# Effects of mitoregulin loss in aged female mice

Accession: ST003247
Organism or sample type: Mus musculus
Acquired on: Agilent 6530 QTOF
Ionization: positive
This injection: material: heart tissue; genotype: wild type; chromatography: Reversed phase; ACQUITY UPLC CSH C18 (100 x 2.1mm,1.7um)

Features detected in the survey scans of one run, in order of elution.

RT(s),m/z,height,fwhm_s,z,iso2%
881,926.831,3.3e3,16,-,-
881,835.611,2.3e3,30,-,-
881,792.561,2.3e3,36,1,-
881,1084.934,2.0e3,14,1,-
882,970.885,2.0e4,7,1,-
882,972.923,1.3e4,4,1,-
882,750.559,6.7e3,111,-,-
882,1078.980,5.1e3,10,1,-
883,647.462,1.2e4,31,1,15
883,764.576,1.0e4,55,-,-
883,996.898,6.8e3,6,-,-
883,900.809,6.6e3,16,-,-
883,999.947,3.8e3,5,-,-
883,794.790,3.6e3,6,-,-
883,1093.997,3.6e3,4,-,-
883,806.573,3.4e3,45,-,-
883,1104.990,3.1e3,6,1,-
883,1047.942,2.1e3,16,-,-
883,768.775,2.1e3,3,-,-
883,766.583,2.0e3,32,-,-
883,870.785,1.8e3,4,-,-
883,1165.045,1.8e3,8,1,-
884,1048.965,1.1e4,6,1,-
884,1020.909,6.4e3,10,1,-
884,1074.981,6.1e3,6,1,-
884,969.842,6.0e3,3,-,-
884,1061.960,5.7e3,7,-,-
884,995.883,4.9e3,10,-,-
884,927.821,2.5e3,11,-,-
884,1211.117,2.2e3,12,1,46
884,1153.021,2.2e3,5,1,-
884,1445.161,2.0e3,4,1,-
884,305.157,2.0e3,19,-,-
884,1100.994,1.7e3,8,1,-
884,1034.925,2.1e4,11,1,-
884,937.831,9.3e3,3,-,-
884,1022.937,9.2e3,6,1,-
884,1179.033,3.5e3,7,1,-
884,886.811,2.3e3,4,1,-
884,1086.967,1.9e3,12,1,-
